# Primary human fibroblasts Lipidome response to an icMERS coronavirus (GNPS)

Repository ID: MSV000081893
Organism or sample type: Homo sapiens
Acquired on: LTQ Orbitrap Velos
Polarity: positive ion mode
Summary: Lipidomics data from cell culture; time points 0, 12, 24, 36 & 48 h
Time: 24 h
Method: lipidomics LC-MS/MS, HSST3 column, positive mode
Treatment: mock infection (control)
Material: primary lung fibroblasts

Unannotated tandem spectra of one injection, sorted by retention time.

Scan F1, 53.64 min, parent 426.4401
Large:
409.4463	408.4871	391.4129	390.3734	370.3170	259.2759	155.1854
Small:
410.4485	399.4008	397.6989	383.2846	368.3542	366.4209	365.4315	355.3001	343.2673	336.4122	307.2773	291.2768	254.2935	220.1870	156.1180

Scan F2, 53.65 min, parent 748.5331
Large:
730.6359	390.3249	388.3232	359.2979	185.0871	184.0694
Small:
624.6324	607.6945	391.2085	364.4059	362.3252	361.4180	186.0538

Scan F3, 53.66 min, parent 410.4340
Large:
393.4303	392.4387	382.4270	368.4353	350.3715	341.2987	284.2963

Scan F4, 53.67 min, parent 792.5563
Large:
651.6365	607.6549	606.6692	605.6710	184.0834
Small:
733.5975	650.6510	649.6216	608.4220

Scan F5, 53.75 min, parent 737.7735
Large:
370.3947	369.3912	368.3877	185.0761	184.0728
Small:
641.4665	631.7990	495.7379	470.5593	388.2918	387.2881	383.8046	352.9398	347.7217	280.7107	267.2670	260.9137	186.0776	162.9552	128.1056	112.9300

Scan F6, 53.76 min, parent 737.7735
Large:
370.4216	369.4473
Small:
719.6996	695.6703	613.6431	596.7382	388.4169	387.2704	371.0968	351.3314	350.3685	184.0574

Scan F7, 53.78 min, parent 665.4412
Large:
648.7169	647.6819	646.8301	630.6735	629.6799	609.4763	608.4708	607.6713	371.1634	310.3871	309.3782	184.0773
Small:
633.7360	607.0068	605.7667	604.6537	553.5037	535.5762	533.7354	477.6545	470.4375	393.6812

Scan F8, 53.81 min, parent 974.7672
Large:
551.3268	495.2640	439.2023
Small:
960.1310	899.6886	777.9760	619.4310	607.3888	383.1393	368.3880	240.8559	189.0985	184.0725

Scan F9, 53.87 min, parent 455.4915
Large:
438.4454	437.4703	395.4886	187.1073
Small:
419.3345	413.8256	413.0450	408.7392	400.4174	399.3731	397.4705	396.3114	394.4661	368.3804	343.4028	287.3281	268.7623	245.2040	218.1991	203.1567	167.1512	123.1658

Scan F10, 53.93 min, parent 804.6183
Large:
621.4830	184.0728	146.9813
Small:
761.4531	745.4728	599.5015	475.2095	457.2040	313.2735	193.0364	179.9820	124.9996

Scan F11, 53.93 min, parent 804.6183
Large:
761.5287	745.5171	663.5623	621.5270	605.6429	184.0123
Small:
787.8196	786.7402	762.6151	746.6414	681.4855	664.5552	649.6053	624.6827	622.3558	619.6244	612.6527	606.8355	549.6934	500.2316	193.1071	179.9865

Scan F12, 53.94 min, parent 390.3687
Large:
390.3694	292.2988
Small:
372.3615	368.3808	347.1044	274.2075	176.9494	111.9538	109.1003	106.8956

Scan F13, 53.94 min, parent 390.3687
Large:
373.1749	372.1817	355.2404	348.4143	344.3580	332.2120	330.3439	306.3150	293.2508	267.3012
Small:
361.3531	331.2227	327.3189	319.3517	298.8506	276.1782	260.1886	247.2910	221.2718	169.2050	142.0273	123.0891

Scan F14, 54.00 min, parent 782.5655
Large:
723.5575	722.5743	184.0341
Small:
721.6033	599.6573	598.6097	526.4257	496.3941	185.0517

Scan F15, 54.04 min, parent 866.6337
Large:
848.8521	725.6716	681.7046	611.5922
Small:
849.7648	834.7456	808.7468	807.6333	806.8370	784.6953	768.8353	749.5941	735.6378	733.7964	682.6029	680.6890	625.8733	610.5566	603.4955	506.4191	478.4777	184.1945

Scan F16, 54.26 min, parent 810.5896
Large:
751.6127	185.0412	184.0693
Small:
627.5959	625.7133	186.0141

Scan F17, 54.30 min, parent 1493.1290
Large:
760.7203	747.6499	746.6615
Small:
1434.2815	1433.2432	930.7511	929.7208	831.7808	773.6736	772.7408	761.6880	759.8324	758.7690	748.5203	734.7228	733.7231	720.6715

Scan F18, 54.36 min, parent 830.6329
Large:
771.4913	647.4998	625.5180	184.0729	146.9815
Small:
487.2202	341.3044	339.2892	247.0920	246.0882	193.0368	179.9821	95.0853

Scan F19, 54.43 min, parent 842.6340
Large:
701.5418	659.4935	657.5745	311.2932	281.2460	227.1999	207.0527	184.0726
Small:
813.4047	612.3066	605.5176	468.7393	452.6650	392.9775	374.2915	372.2635	307.2635	307.0805	282.1329	208.2278	146.9815	143.9806

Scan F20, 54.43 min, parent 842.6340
Large:
784.6869	783.5958	701.6455	657.7620	656.6760
Small:
825.7828	824.9452	824.1790	786.2804	702.7319	689.1228	667.7976	659.6772	658.6424	655.7776	447.1834	415.4050	311.3657	283.2753	281.2325	255.2998	227.2458

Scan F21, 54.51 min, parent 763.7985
Large:
382.4031	185.0763	184.0728
Small:
623.4988	601.5106	578.5222	388.2913	387.2879	383.4032	257.1542	186.0773	164.0079	162.9559	124.9999	120.9664	104.1075	95.0851

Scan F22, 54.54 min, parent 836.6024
Large:
651.6179	311.2863	283.2115	255.2140	227.1605	184.9860	184.0197
Small:
819.7010	818.4885	777.6726	749.6237	738.6362	678.6387	653.6316	652.5554	649.5255	629.7020	387.3699	327.3731	299.3583	283.8454	186.0350

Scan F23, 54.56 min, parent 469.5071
Large:
457.2285	451.4694	432.8755	393.4144	329.1713	255.0687	235.9341	184.0732	171.0049	165.1524	120.8826	90.9903

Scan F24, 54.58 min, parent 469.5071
Large:
452.5012	451.4254	329.1879
Small:
460.8511	453.3930	433.4992	427.4949	424.7983	411.5043	409.4162	394.3919	393.3456	385.4500	357.0807	330.2088	326.3946	275.2795	270.3212	268.3292	245.2826	217.1266	139.1721

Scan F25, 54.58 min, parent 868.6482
Large:
337.3069	262.0832	246.0886	184.0727
Small:
730.9993	649.8291	585.2443	548.1943	436.0732	358.0967	351.1628	281.9507	273.8288	233.0681	207.8701	204.0280	197.0782	188.2072	157.8416	146.9818	142.1833	106.9005

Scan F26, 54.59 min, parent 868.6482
Large:
851.8927	850.8689	850.1229	819.8016	810.6356	809.7638	808.7719	770.7222	727.7402	683.6932	682.8273	627.8828	613.6119	612.5341	337.3473	262.1567	184.1008
Small:
747.5125	685.6488	681.6980	504.3808	309.3234

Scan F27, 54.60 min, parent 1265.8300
Large:
1248.5746	1241.4991	310.3164	309.2815
Small:
1233.9374	1231.2822	1230.2709	1206.0901	1064.2317	1007.2257	1001.5576	981.8398	895.5983	856.8741	792.9376	784.9454	663.3588	613.5992	597.5627	441.5164	353.2484	283.1895

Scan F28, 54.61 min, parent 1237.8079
Large:
1229.2015	1219.9735	1205.9587	1202.0438	1179.0486	1178.0255	1150.1711	1052.4048	1033.1130	996.8757	995.7518	952.7778	946.9180	940.6532	939.5430	930.9104	912.8711	886.7264	830.7332	774.5197	604.9020	525.6021

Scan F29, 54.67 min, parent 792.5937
Large:
651.6137	607.6486	184.0648
Small:
652.6703	630.7109	614.6962	612.6737	606.6915	605.6741	264.2339

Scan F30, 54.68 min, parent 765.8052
Large:
625.6119	624.6169	384.4160	383.4297	382.4516	184.0186
Small:
748.8668	722.6433	667.6017	604.6768	588.7723	586.6598	580.6979	526.3937	480.4533	264.2431

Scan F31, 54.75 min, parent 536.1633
Large:
415.0357	359.0277	344.9758	299.0610	281.0505	223.0631	221.0840	167.0551	149.0446
Small:
503.1064	355.0695	341.0170	326.9649	297.0823	283.0301	239.0945	225.0424	147.0654

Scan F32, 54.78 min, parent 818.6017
Large:
759.5638	677.6255	183.9948
Small:
800.7159	635.5984	633.6719	508.4657

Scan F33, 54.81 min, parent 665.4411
Large:
648.6920	647.6505	646.7427	630.6326	609.4904	607.7916	607.0323	184.0386
Small:
637.6611	629.7275	623.1220	619.7689	608.5504	603.6553	601.7614	591.6896	581.6249	553.4391	448.6984	392.3911	379.4456	347.3560

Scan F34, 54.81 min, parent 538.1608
Large:
505.1043	417.0334	416.0359	415.0352	361.0246	346.9726	343.0141	301.0579	300.0615	299.0607	283.0473	282.0506	281.0502	223.0643	221.0834	167.0549	151.0413	150.0434	149.0444
Small:
359.0277	344.9757	225.0578

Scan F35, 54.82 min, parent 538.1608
Large:
521.1710	520.2703	505.1648	283.0355
Small:
522.1783	504.1970	282.0753	281.0440

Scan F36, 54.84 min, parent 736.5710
Large:
186.0773	185.0766	184.0730
Small:
736.5756	124.9995

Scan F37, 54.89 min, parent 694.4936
Large:
676.7180	638.5167	637.4195	570.6664	185.0926	184.0849
Small:
677.6788	675.8058	662.7248	659.8458	658.8053	635.9409	634.6118	633.7485	618.9117	607.3718	582.5707	581.5610	579.6808	562.7152	350.4172	186.0505

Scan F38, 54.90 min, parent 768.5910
Large:
709.5790	627.6332	626.7002	184.0803
Small:
628.5250	625.6268	588.7371	587.7125	585.6753	528.4085	527.4417	526.4440	482.5126	265.2527	264.2465	186.0331	185.0584

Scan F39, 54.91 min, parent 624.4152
Large:
607.5558	606.6868	592.5297	589.6559	588.6338	568.5355	567.8304	566.6006	564.6655	561.8243	536.4761	369.0939
Small:
605.6256	594.7630	580.7508	578.6656	481.4631	410.6767	356.4386	324.3421	315.2066	295.1640

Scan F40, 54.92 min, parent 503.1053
Large:
359.0276	344.9755	326.9650	299.0609	281.0504	221.0839	167.0550	149.0445
Small:
484.4510	415.0356	399.0024	341.0168	324.9861	283.0294	265.0201	239.0942	225.0426	147.0654	123.1164	109.1012	95.0854	91.0571

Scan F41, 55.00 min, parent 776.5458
Large:
386.2744	186.0770	185.0763	184.0726
Small:
635.4964	613.5188	391.2772	390.2723	387.2812	385.2726	295.0851	293.3026	292.2974	187.0803	164.0073	133.1004	124.9990	120.9652	119.0847	95.0848	93.0697	91.0535

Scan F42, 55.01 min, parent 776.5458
Large:
758.6841	392.3408	391.3389	390.3504	387.3409	386.3578	385.3270	184.0685
Small:
759.6981	757.6019	733.6903	717.5968	716.6797	635.6300	591.6228	293.3130	186.1020	185.0563

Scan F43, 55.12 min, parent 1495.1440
Large:
774.7139	761.6998	760.6881	748.7329	735.7122	734.7249
Small:
1436.2598	1435.2343	944.7528	943.7488	918.7933	917.7256	845.8236	819.7809	775.7455	762.7971	749.6964	736.7087

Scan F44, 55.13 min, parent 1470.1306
Large:
749.6992	748.6876	736.6493	735.6683	734.6746
Small:
1411.1986	1410.2545	919.7435	918.7781	917.7233	820.8417	819.8229	750.6909	737.4475

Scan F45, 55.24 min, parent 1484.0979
Large:
768.7125	762.8676	761.6818	760.6377	748.6573	737.6614	735.6682	718.7848
Small:
976.8315	934.9526	795.0061	792.7478	769.7478	767.7808	766.7325	755.7706	749.8092	736.7443	719.5591	716.7260	692.6845	614.5699

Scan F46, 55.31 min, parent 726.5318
Large:
708.6746	707.6320	366.3017	365.3051	364.3194	363.3318	362.3070	361.3170
Small:
709.7744	667.7006	602.6586	601.6671	421.4647	366.9126	331.4092	285.3001	267.3173

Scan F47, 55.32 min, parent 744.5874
Large:
603.6622	184.0611
Small:
602.7328

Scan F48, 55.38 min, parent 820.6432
Large:
761.5603	679.6619	637.6125	184.9432	184.0016
Small:
803.6838	802.6174	762.7020	680.8699	678.6810	677.6770	658.7934	640.8859	635.6188	634.7708	609.6953	554.5339	553.4286	552.5279	186.0069

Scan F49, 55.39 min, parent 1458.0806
Large:
1458.0898	1212.0498	734.6956
Small:
1350.9354	1203.0280	967.6866	957.5273	927.7120	852.5432	783.7209	782.6841	761.7617	757.5493	751.6779	733.7253	721.6451	716.8213	625.7698	624.9554	589.8466	561.5170	526.7809

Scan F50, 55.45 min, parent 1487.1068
Large:
987.0697	984.8353	768.8428	763.6006	762.7997	761.7394	760.8175	735.7601	724.7404	719.6780	718.6998
Small:
1129.5811	910.8046	901.7692	794.8319	782.8805	764.8741	726.7587	707.6301	575.0773	343.7371	310.0859

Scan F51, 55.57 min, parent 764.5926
Large:
187.0807	186.0774	185.0767	184.0730
Small:
188.0821	127.0038	124.9996

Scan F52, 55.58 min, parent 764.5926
Large:
187.0731	186.0163	185.0062	184.0190
Small:
746.5288	721.6337	705.5883	623.6494	498.4609	188.0653

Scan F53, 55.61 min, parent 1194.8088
Large:
899.7654	897.7258	897.0610	841.5084	840.8083	787.6823	785.3635	731.5015	729.3251	675.4385	619.3887	563.3140
Small:
953.7853	953.0767	935.8248	843.5580	842.3104	839.4349	786.3673	783.5953	728.1740	676.4614

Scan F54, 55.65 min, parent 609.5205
Large:
591.7443	590.8928	553.4930	355.1367	305.3628	279.3023
Small:
592.6337	577.2815	573.7365	552.6063	535.7487	517.6290	371.2018	355.8821	311.3292	285.2405	281.2054	279.9868	269.2633	267.0954	221.1743	201.2542

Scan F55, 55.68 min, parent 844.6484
Large:
826.8738	786.7811	785.6187	784.6461	703.6791	659.7003	184.0814
Small:
812.9885	746.7737	725.6711	723.6110	704.9260	661.6466	658.7754	657.7983	603.6726	588.4241	506.4826	505.5182	504.4774	478.4543	246.1543

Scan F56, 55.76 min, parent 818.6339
Large:
760.7280	759.6832	677.6733	184.0399
Small:
801.6462	800.8569	785.0474	762.7136	732.7307	678.8129	638.8005	635.6254	633.5562	632.0770	552.4585	478.4764	446.7174	413.4490	381.3857	310.8488	283.3152	184.8684

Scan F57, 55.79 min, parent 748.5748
Large:
730.6177	385.2829	364.2715	184.0274
Small:
705.6362	704.6417	607.6138	496.4835	392.4024	390.3586	386.0361	365.0862	266.2423	186.0404	184.8865

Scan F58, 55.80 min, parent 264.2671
Large:
133.0794	132.1042
Small:
247.1843	229.1727	222.2189	221.2771	220.2672	219.1207	205.2053	204.2612	203.2563	194.1059	191.1277	145.1150	109.1246	99.0160	65.0783

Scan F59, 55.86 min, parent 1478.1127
Large:
1419.2357	760.7110	732.7889	718.7024
Small:
1187.1678	943.7715	901.8514	876.0182	845.9285	803.7998	786.8841	775.7191	774.8246	761.8601	751.8151	744.8174	734.8136	719.6901	717.8611	716.6415	692.7584	604.7443

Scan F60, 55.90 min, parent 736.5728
Large:
186.0773	185.0766	184.0729
Small:
124.9995

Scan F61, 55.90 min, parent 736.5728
Large:
186.0126	185.0242	184.0409
Small:
718.7822	556.6627	497.5048

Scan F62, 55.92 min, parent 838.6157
Large:
653.6591	627.6617	185.0443	184.0691
Small:
820.7791	791.8354	779.6244	761.7134	740.6769	707.7848	654.5730	583.7002	574.4178	478.5029	341.3663	262.1390	186.0625

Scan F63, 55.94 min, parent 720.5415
Large:
579.5244	185.0767	184.0729
Small:
578.5194	577.5185	186.0775	124.9995	109.1012	104.1069	95.0854
